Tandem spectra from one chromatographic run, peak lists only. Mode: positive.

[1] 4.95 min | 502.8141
89.0621 ... 12%;
94.8863 ... 8%;
102.0697 ... 13%;
110.0787 ... 9%;
120.0839 ... 10%;
124.0813 ... 26%;
131.0730 ... 15%;
133.0868 ... 100%;
144.0762 ... 22%;
146.0897 ... 8%;
155.1009 ... 20%;
166.0903 ... 19%;
175.1002 ... 10%;
177.1128 ... 74%;
199.0920 ... 12%;
221.1359 ... 23%;
268.9072 ... 8%;
303.1257 ... 8%;
345.2293 ... 11%;
346.1458 ... 9%;
365.0396 ... 10%;
375.1950 ... 11%;
393.1930 ... 8%;
435.2322 ... 10%;
463.2477 ... 9%;
483.8899 ... 8%;
501.0620 ... 8%

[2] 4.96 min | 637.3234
155.0850 ... 3%;
180.0998 ... 3%;
197.1251 ... 3%;
205.0944 ... 4%;
211.1430 ... 3%;
251.1176 ... 3%;
263.1300 ... 3%;
286.1370 ... 3%;
286.1604 ... 4%;
295.1686 ... 3%;
308.0372 ... 3%;
311.1780 ... 3%;
336.7760 ... 3%;
339.0862 ... 3%;
343.1646 ... 41%;
344.1718 ... 100%;
345.1764 ... 26%;
346.0210 ... 3%;
346.1809 ... 4%;
374.0882 ... 3%;
403.1104 ... 3%;
410.2408 ... 4%;
467.9498 ... 3%;
468.2513 ... 5%;
469.2535 ... 24%;
470.2589 ... 11%;
471.2590 ... 4%;
479.2008 ... 3%;
495.1218 ... 3%;
510.2190 ... 3%;
512.2401 ... 11%;
514.2407 ... 5%;
549.2012 ... 3%;
576.3608 ... 3%;
620.2781 ... 3%;
637.3194 ... 37%

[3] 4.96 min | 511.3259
91.9203 ... 30%;
110.0743 ... 24%;
120.0822 ... 37%;
133.0874 ... 100%;
136.0809 ... 35%;
144.0738 ... 68%;
152.0699 ... 25%;
166.0893 ... 45%;
171.1110 ... 33%;
177.1134 ... 69%;
178.1158 ... 26%;
188.1075 ... 29%;
201.1418 ... 27%;
216.1374 ... 24%;
229.1518 ... 52%;
233.0745 ... 29%;
239.1473 ... 28%;
240.1118 ... 39%;
241.1081 ... 24%;
260.0629 ... 26%;
271.1316 ... 38%;
277.0962 ... 27%;
321.1191 ... 27%;
323.1462 ... 38%;
343.1384 ... 39%;
365.1383 ... 24%;
409.2402 ... 31%;
491.2677 ... 52%

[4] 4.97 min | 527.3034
102.0677 ... 24%;
113.0595 ... 7%;
124.0806 ... 23%;
131.0698 ... 11%;
133.0864 ... 100%;
134.0878 ... 10%;
144.0769 ... 59%;
146.0916 ... 15%;
155.0980 ... 11%;
166.0895 ... 22%;
175.0940 ... 7%;
177.1125 ... 92%;
178.1141 ... 7%;
179.1181 ... 7%;
188.1038 ... 11%;
195.1328 ... 9%;
199.0923 ... 8%;
217.0949 ... 6%;
221.1401 ... 18%;
222.1376 ... 7%;
243.1219 ... 7%;
265.1621 ... 6%;
303.1530 ... 10%;
306.1595 ... 7%;
331.1725 ... 9%;
419.2248 ... 7%;
420.2321 ... 7%;
463.2546 ... 6%;
502.7353 ... 6%;
524.2670 ... 7%;
525.2885 ... 10%

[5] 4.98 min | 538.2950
133.0861 ... 5%;
144.0765 ... 5%;
166.0887 ... 3%;
177.1112 ... 5%;
178.1148 ... 1%;
188.1034 ... 2%;
207.0557 ... 1%;
218.1040 ... 1%;
221.1381 ... 2%;
233.0701 ... 1%;
251.0787 ... 1%;
277.0924 ... 1%;
284.1335 ... 1%;
309.1973 ... 1%;
331.1733 ... 1%;
365.1472 ... 1%;
525.2967 ... 1%;
535.2881 ... 4%;
535.7878 ... 5%;
536.2833 ... 1%;
536.7888 ... 1%;
538.2951 ... 100%

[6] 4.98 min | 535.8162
124.0818 ... 22%;
133.0866 ... 95%;
134.0880 ... 14%;
144.0775 ... 77%;
163.0304 ... 12%;
166.0902 ... 72%;
177.1121 ... 100%;
188.1034 ... 20%;
189.0424 ... 12%;
207.0510 ... 13%;
210.1172 ... 12%;
221.1349 ... 36%;
233.0694 ... 16%;
262.1286 ... 14%;
265.1617 ... 14%;
277.0964 ... 14%;
287.1484 ... 16%;
303.1147 ... 11%;
331.1693 ... 11%;
419.2204 ... 16%;
435.2112 ... 11%;
463.2495 ... 12%;
513.2693 ... 13%;
513.7752 ... 16%

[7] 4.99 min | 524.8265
102.0688 ... 22%;
117.0926 ... 6%;
120.0809 ... 5%;
122.0622 ... 4%;
124.0801 ... 6%;
131.0692 ... 8%;
133.0863 ... 100%;
134.0883 ... 5%;
144.0775 ... 33%;
146.0940 ... 7%;
155.0980 ... 12%;
166.0895 ... 18%;
175.0978 ... 5%;
177.1127 ... 62%;
178.1134 ... 4%;
188.1030 ... 6%;
199.0955 ... 5%;
221.1387 ... 22%;
222.1392 ... 4%;
239.1504 ... 5%;
261.1298 ... 6%;
265.1657 ... 6%;
287.1481 ... 6%;
305.1574 ... 4%;
331.1701 ... 5%;
347.1922 ... 5%;
349.1820 ... 6%;
375.2046 ... 5%;
463.2470 ... 6%;
479.2366 ... 4%;
481.2702 ... 5%;
523.2719 ... 19%

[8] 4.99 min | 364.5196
87.0303 ... 9%;
113.0828 ... 8%;
117.0550 ... 7%;
120.0524 ... 7%;
126.0413 ... 8%;
130.0440 ... 12%;
138.0319 ... 13%;
145.0182 ... 25%;
152.0576 ... 16%;
160.0472 ... 9%;
161.0660 ... 19%;
163.0264 ... 13%;
174.0709 ... 20%;
177.1117 ... 7%;
181.0450 ... 11%;
189.0437 ... 38%;
196.0848 ... 23%;
205.0143 ... 9%;
205.0979 ... 9%;
207.0534 ... 16%;
218.1015 ... 15%;
225.0637 ... 7%;
227.1012 ... 10%;
233.0683 ... 100%;
234.0749 ... 12%;
240.1144 ... 22%;
249.1221 ... 9%;
251.0801 ... 31%;
259.0852 ... 27%;
262.1232 ... 21%;
277.0956 ... 41%;
278.0954 ... 10%;
279.1023 ... 10%;
303.1133 ... 7%;
321.1208 ... 12%

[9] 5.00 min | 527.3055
89.0596 ... 5%;
102.0687 ... 8%;
122.0589 ... 4%;
124.0818 ... 7%;
131.0692 ... 5%;
133.0859 ... 100%;
134.0876 ... 7%;
144.0758 ... 46%;
146.0927 ... 5%;
153.0822 ... 4%;
155.0979 ... 10%;
166.0911 ... 27%;
175.0931 ... 6%;
177.1117 ... 58%;
178.1138 ... 8%;
185.1301 ... 5%;
188.1020 ... 10%;
199.0942 ... 5%;
210.1125 ... 4%;
221.1370 ... 19%;
229.1542 ... 5%;
243.1167 ... 5%;
261.1286 ... 7%;
265.1654 ... 5%;
283.1752 ... 5%;
287.1473 ... 5%;
305.1560 ... 4%;
309.1868 ... 5%;
349.1824 ... 6%;
419.2285 ... 6%;
436.2091 ... 4%;
479.2481 ... 6%;
523.2722 ... 6%;
527.3002 ... 5%

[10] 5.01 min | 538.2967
120.0820 ... 1%;
131.0719 ... 1%;
133.0868 ... 6%;
144.0770 ... 5%;
166.0877 ... 3%;
177.1110 ... 6%;
178.1144 ... 1%;
188.1010 ... 2%;
189.0467 ... 1%;
210.1151 ... 1%;
221.1367 ... 1%;
240.1091 ... 1%;
277.0942 ... 1%;
295.1071 ... 1%;
306.1473 ... 1%;
321.1254 ... 1%;
391.1818 ... 1%;
463.2547 ... 1%;
513.7892 ... 1%;
525.2865 ... 1%;
535.2876 ... 4%;
535.7903 ... 6%;
536.3000 ... 1%;
536.5556 ... 1%;
538.2953 ... 100%

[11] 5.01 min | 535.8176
102.0684 ... 15%;
122.0658 ... 11%;
124.0798 ... 11%;
133.0870 ... 100%;
134.0885 ... 16%;
135.0981 ... 13%;
142.0333 ... 10%;
144.0766 ... 61%;
146.0932 ... 9%;
155.1008 ... 16%;
166.0906 ... 31%;
177.1123 ... 72%;
178.1181 ... 10%;
188.1030 ... 24%;
199.0931 ... 14%;
221.1389 ... 31%;
233.0678 ... 16%;
251.0820 ... 10%;
277.0986 ... 15%;
329.1698 ... 10%;
350.1876 ... 9%;
375.2077 ... 9%;
425.2216 ... 9%;
479.2493 ... 10%;
507.2643 ... 9%;
513.7729 ... 9%

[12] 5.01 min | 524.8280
89.0600 ... 11%;
102.0663 ... 23%;
124.0817 ... 26%;
133.0855 ... 100%;
134.0858 ... 9%;
144.0779 ... 37%;
146.0939 ... 24%;
166.0861 ... 22%;
175.0960 ... 28%;
177.1125 ... 93%;
178.1145 ... 28%;
180.1017 ... 20%;
181.1013 ... 10%;
185.1288 ... 8%;
188.0991 ... 13%;
210.1344 ... 8%;
221.1419 ... 21%;
243.1203 ... 15%;
297.1193 ... 11%;
305.1577 ... 9%;
309.1866 ... 10%;
331.1767 ... 10%;
334.1588 ... 8%;
347.1629 ... 9%;
360.1190 ... 12%;
391.1952 ... 9%;
419.2092 ... 9%;
466.0939 ... 8%;
479.2502 ... 8%;
507.2769 ... 12%;
523.2695 ... 23%

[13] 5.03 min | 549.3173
102.0697 ... 17%;
131.0711 ... 17%;
133.0861 ... 100%;
144.0771 ... 55%;
155.0998 ... 24%;
163.0253 ... 13%;
166.0879 ... 30%;
177.1118 ... 75%;
188.1059 ... 32%;
205.0988 ... 18%;
219.1167 ... 20%;
221.1385 ... 20%;
231.8923 ... 12%;
233.0681 ... 26%;
237.0667 ... 18%;
243.1220 ... 14%;
244.1240 ... 16%;
251.0774 ... 13%;
277.0985 ... 22%;
309.1850 ... 17%;
320.6786 ... 14%;
349.1770 ... 14%;
369.1035 ... 13%;
378.0281 ... 12%;
437.2388 ... 17%;
463.2478 ... 11%;
480.7255 ... 12%;
483.2435 ... 12%;
516.2846 ... 17%;
524.7651 ... 20%;
546.7906 ... 15%

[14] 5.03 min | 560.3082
120.0830 ... 1%;
133.0866 ... 7%;
134.0888 ... 1%;
139.0466 ... 1%;
144.0780 ... 8%;
166.0911 ... 3%;
177.1112 ... 6%;
188.1040 ... 4%;
201.1167 ... 2%;
210.1162 ... 2%;
221.1399 ... 3%;
228.1421 ... 1%;
319.2012 ... 1%;
331.0013 ... 1%;
331.1745 ... 1%;
411.7215 ... 1%;
435.2091 ... 2%;
439.2008 ... 1%;
507.2791 ... 1%;
524.2575 ... 1%;
551.3154 ... 1%;
557.2985 ... 3%;
557.8040 ... 3%;
558.3066 ... 2%;
558.3495 ... 1%;
560.3098 ... 100%

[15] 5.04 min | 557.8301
133.0865 ... 91%;
134.0902 ... 15%;
144.0773 ... 81%;
146.0952 ... 14%;
166.0899 ... 45%;
175.0962 ... 18%;
177.1125 ... 100%;
188.1039 ... 25%;
210.1136 ... 12%;
211.1426 ... 13%;
213.1579 ... 11%;
218.0999 ... 12%;
221.1374 ... 22%;
231.1181 ... 12%;
232.1270 ... 19%;
287.1518 ... 12%;
309.1834 ... 11%;
328.1628 ... 14%;
347.1645 ... 12%;
421.2544 ... 12%;
463.2504 ... 11%;
481.2698 ... 15%;
525.2822 ... 14%;
535.2904 ... 23%

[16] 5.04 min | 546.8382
102.0676 ... 27%;
122.0661 ... 7%;
124.0818 ... 23%;
131.0701 ... 9%;
133.0871 ... 82%;
134.0879 ... 10%;
144.0774 ... 41%;
146.0907 ... 13%;
155.0988 ... 23%;
166.0889 ... 28%;
175.0963 ... 6%;
177.1128 ... 100%;
178.1174 ... 13%;
188.1030 ... 9%;
199.0941 ... 8%;
199.1223 ... 11%;
221.1369 ... 21%;
243.1176 ... 14%;
265.1623 ... 7%;
283.1810 ... 6%;
287.1461 ... 10%;
309.1960 ... 9%;
331.1678 ... 7%;
347.1720 ... 8%;
375.2000 ... 7%;
435.2137 ... 7%;
463.2479 ... 9%;
523.2689 ... 6%;
545.2855 ... 12%

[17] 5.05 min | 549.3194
102.0697 ... 6%;
124.0800 ... 8%;
131.0715 ... 6%;
133.0865 ... 100%;
134.0902 ... 8%;
144.0776 ... 52%;
146.0944 ... 6%;
155.0987 ... 12%;
157.0842 ... 4%;
166.0904 ... 40%;
168.1075 ... 5%;
175.0981 ... 10%;
177.1127 ... 76%;
178.1150 ... 10%;
188.1032 ... 12%;
221.1390 ... 20%;
222.1405 ... 5%;
229.1536 ... 4%;
243.1205 ... 4%;
287.1423 ... 6%;
303.1329 ... 4%;
309.1875 ... 6%;
321.2373 ... 5%;
375.1986 ... 7%;
391.1946 ... 7%;
393.2061 ... 5%;
419.2283 ... 5%;
435.2141 ... 6%;
437.2338 ... 5%;
479.2432 ... 7%;
546.2869 ... 5%;
547.2742 ... 4%

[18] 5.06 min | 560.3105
133.0867 ... 6%;
134.0872 ... 1%;
144.0771 ... 5%;
166.0898 ... 3%;
177.1124 ... 4%;
188.1048 ... 3%;
199.0939 ... 1%;
210.1148 ... 1%;
218.0997 ... 1%;
221.1376 ... 1%;
222.1444 ... 1%;
265.1643 ... 1%;
391.1983 ... 1%;
507.2763 ... 1%;
557.3021 ... 3%;
557.8046 ... 4%;
558.3084 ... 2%;
560.3105 ... 100%

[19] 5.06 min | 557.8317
133.0858 ... 100%;
134.0884 ... 7%;
144.0779 ... 51%;
166.0905 ... 25%;
177.1121 ... 69%;
178.1176 ... 15%;
188.1058 ... 16%;
199.0937 ... 9%;
207.0573 ... 6%;
210.1139 ... 10%;
218.0973 ... 7%;
221.1396 ... 18%;
229.0489 ... 6%;
233.0711 ... 8%;
240.1112 ... 6%;
265.1681 ... 6%;
277.0948 ... 8%;
331.1728 ... 13%;
535.2872 ... 6%

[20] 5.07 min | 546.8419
89.0596 ... 4%;
102.0683 ... 9%;
117.0905 ... 9%;
120.0810 ... 4%;
124.0807 ... 9%;
131.0696 ... 7%;
133.0871 ... 100%;
134.0906 ... 10%;
144.0763 ... 44%;
146.0944 ... 5%;
155.0997 ... 6%;
157.0793 ... 4%;
166.0909 ... 19%;
168.1015 ... 4%;
175.0924 ... 4%;
176.1045 ... 5%;
177.1127 ... 72%;
178.1158 ... 10%;
188.1028 ... 4%;
195.1207 ... 5%;
221.1389 ... 16%;
222.1398 ... 4%;
229.1542 ... 6%;
265.1647 ... 5%;
279.1738 ... 4%;
287.1423 ... 6%;
305.1595 ... 4%;
322.1842 ... 4%;
331.1706 ... 4%;
377.1417 ... 6%;
391.1916 ... 5%;
392.2024 ... 5%;
507.2787 ... 4%;
516.2656 ... 5%;
523.2758 ... 5%;
545.2858 ... 16%

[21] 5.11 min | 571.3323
102.0687 ... 8%;
124.0805 ... 8%;
131.0717 ... 10%;
133.0869 ... 100%;
134.0906 ... 10%;
135.0882 ... 4%;
144.0769 ... 46%;
153.0822 ... 4%;
155.0992 ... 6%;
166.0901 ... 24%;
175.0960 ... 5%;
177.1117 ... 75%;
178.1167 ... 7%;
188.1046 ... 8%;
199.0937 ... 7%;
221.1376 ... 25%;
243.1201 ... 7%;
265.1619 ... 4%;
287.1359 ... 4%;
309.1884 ... 6%;
331.1723 ... 4%;
349.1888 ... 5%;
391.1948 ... 4%;
435.2234 ... 4%;
479.2440 ... 5%;
507.2859 ... 5%;
525.2894 ... 4%;
569.3086 ... 5%

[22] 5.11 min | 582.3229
122.0623 ... 1%;
133.0870 ... 5%;
144.0771 ... 5%;
153.0841 ... 1%;
166.0903 ... 3%;
175.0964 ... 1%;
177.1120 ... 5%;
178.1161 ... 1%;
188.1017 ... 2%;
210.1151 ... 1%;
218.0963 ... 1%;
221.1372 ... 1%;
222.1388 ... 1%;
277.0910 ... 1%;
287.1511 ... 1%;
435.2138 ... 1%;
551.3036 ... 1%;
569.3085 ... 1%;
579.3120 ... 3%;
579.8170 ... 5%;
580.3138 ... 1%;
580.8195 ... 1%;
582.3242 ... 100%

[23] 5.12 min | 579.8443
102.0699 ... 9%;
124.0815 ... 7%;
131.0732 ... 8%;
133.0872 ... 100%;
134.0907 ... 9%;
144.0773 ... 73%;
155.0985 ... 11%;
166.0899 ... 49%;
177.1123 ... 67%;
178.1156 ... 9%;
188.1024 ... 23%;
218.0979 ... 7%;
221.1382 ... 45%;
233.0707 ... 10%;
259.0931 ... 7%;
265.1643 ... 13%;
277.0966 ... 6%;
419.2283 ... 7%;
479.2359 ... 8%;
481.2479 ... 7%;
523.2635 ... 6%

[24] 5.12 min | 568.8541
89.0601 ... 4%;
102.0681 ... 29%;
120.0788 ... 4%;
124.0801 ... 11%;
131.0710 ... 4%;
133.0863 ... 100%;
134.0884 ... 8%;
144.0773 ... 33%;
146.0949 ... 5%;
155.0980 ... 9%;
166.0911 ... 19%;
175.0973 ... 8%;
177.1125 ... 59%;
178.1143 ... 7%;
188.1023 ... 13%;
195.1209 ... 4%;
221.1378 ... 19%;
222.1445 ... 4%;
287.1487 ... 4%;
303.1351 ... 4%;
349.1868 ... 6%;
375.2031 ... 4%;
391.1894 ... 5%;
393.2128 ... 5%;
437.2381 ... 4%;
463.2469 ... 4%;
479.2528 ... 4%;
523.2625 ... 6%;
525.2843 ... 6%;
567.3004 ... 10%

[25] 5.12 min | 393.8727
100.9931 ... 14%;
120.0837 ... 19%;
130.0473 ... 15%;
139.0530 ... 18%;
144.0734 ... 17%;
145.0154 ... 36%;
147.0353 ... 19%;
148.0549 ... 16%;
152.0612 ... 43%;
161.0636 ... 31%;
163.0278 ... 32%;
174.0716 ... 62%;
189.0461 ... 62%;
196.0874 ... 21%;
207.0527 ... 39%;
218.0944 ... 21%;
227.1085 ... 20%;
233.0672 ... 55%;
234.0806 ... 27%;
240.1139 ... 26%;
241.0737 ... 20%;
249.0452 ... 16%;
249.1165 ... 26%;
251.0817 ... 54%;
259.0874 ... 22%;
262.1247 ... 21%;
277.0952 ... 100%;
303.1027 ... 21%;
306.1505 ... 14%;
311.1715 ... 18%;
321.1235 ... 47%;
347.1385 ... 17%;
366.1547 ... 15%;
379.8700 ... 15%;
393.8715 ... 80%

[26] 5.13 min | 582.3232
122.0641 ... 1%;
124.0810 ... 2%;
133.0863 ... 11%;
144.0769 ... 5%;
166.0891 ... 6%;
177.1123 ... 9%;
188.1041 ... 2%;
189.0493 ... 1%;
199.0920 ... 1%;
210.1187 ... 2%;
221.1370 ... 2%;
240.1123 ... 1%;
285.1199 ... 1%;
339.1631 ... 1%;
343.2969 ... 1%;
393.2101 ... 1%;
506.2861 ... 1%;
507.2661 ... 1%;
554.5248 ... 1%;
567.3138 ... 1%;
579.3166 ... 4%;
579.8224 ... 5%;
580.3176 ... 1%;
582.3239 ... 100%

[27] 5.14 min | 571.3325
89.0604 ... 8%;
102.0676 ... 27%;
115.0791 ... 11%;
124.0787 ... 14%;
131.0692 ... 16%;
133.0862 ... 100%;
134.0874 ... 8%;
144.0767 ... 43%;
146.0952 ... 10%;
155.0971 ... 15%;
156.0724 ... 9%;
157.0941 ... 10%;
159.0903 ... 14%;
166.0906 ... 30%;
177.1133 ... 76%;
178.1170 ... 22%;
188.1020 ... 20%;
196.1023 ... 12%;
207.0599 ... 8%;
210.1130 ... 12%;
221.1377 ... 30%;
263.1386 ... 9%;
347.1759 ... 11%;
378.3487 ... 8%;
419.2206 ... 8%;
448.1669 ... 8%;
479.2450 ... 8%;
481.2600 ... 11%;
507.2715 ... 14%;
523.2746 ... 16%;
525.2776 ... 9%;
568.2993 ... 9%;
569.3154 ... 11%

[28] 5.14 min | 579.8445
102.0676 ... 33%;
124.0811 ... 11%;
133.0858 ... 58%;
135.0860 ... 14%;
144.0760 ... 40%;
155.1004 ... 27%;
166.0882 ... 35%;
177.0559 ... 9%;
177.1109 ... 100%;
178.1126 ... 11%;
188.1038 ... 16%;
197.1228 ... 9%;
210.1160 ... 11%;
218.0951 ... 9%;
221.1379 ... 23%;
229.1549 ... 9%;
253.0948 ... 8%;
262.1276 ... 16%;
305.1524 ... 9%;
331.1760 ... 8%;
350.1863 ... 8%;
507.2790 ... 8%;
577.2809 ... 8%;
578.2762 ... 13%

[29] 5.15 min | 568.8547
102.0683 ... 19%;
111.0742 ... 7%;
124.0796 ... 16%;
131.0715 ... 13%;
133.0859 ... 100%;
134.0884 ... 17%;
144.0776 ... 45%;
146.0953 ... 11%;
155.0688 ... 8%;
155.0975 ... 9%;
166.0884 ... 23%;
173.0877 ... 7%;
177.1112 ... 92%;
178.1177 ... 10%;
181.1049 ... 6%;
188.0982 ... 12%;
221.1365 ... 22%;
259.1172 ... 7%;
265.1656 ... 9%;
287.1421 ... 7%;
309.1902 ... 13%;
326.1441 ... 7%;
347.1773 ... 6%;
375.1933 ... 17%;
449.1431 ... 7%;
507.2822 ... 8%;
566.2697 ... 9%;
566.3492 ... 7%;
567.2905 ... 24%

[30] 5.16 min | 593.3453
102.0676 ... 11%;
120.0815 ... 6%;
124.0826 ... 14%;
133.0866 ... 100%;
134.0888 ... 11%;
144.0774 ... 69%;
155.0988 ... 17%;
166.0894 ... 33%;
177.1125 ... 100%;
178.1157 ... 8%;
188.1024 ... 11%;
199.0965 ... 6%;
199.1238 ... 7%;
221.1381 ... 23%;
222.1413 ... 7%;
259.1106 ... 5%;
265.1646 ... 6%;
283.1715 ... 6%;
287.1490 ... 6%;
331.1724 ... 6%;
349.1820 ... 5%;
375.2018 ... 6%;
393.2021 ... 5%;
419.2270 ... 7%;
438.2436 ... 5%;
507.2787 ... 8%;
523.2781 ... 8%;
525.2848 ... 5%;
567.3001 ... 5%;
569.3131 ... 7%;
590.8136 ... 5%

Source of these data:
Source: Homo sapiens
Mass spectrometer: maXis
Study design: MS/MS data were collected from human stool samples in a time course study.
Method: maXis instrument, MS/MS
Material: stool
Title: Human Stool Study from Human Stool
Tags: Human, Time Course, Stool
Accession: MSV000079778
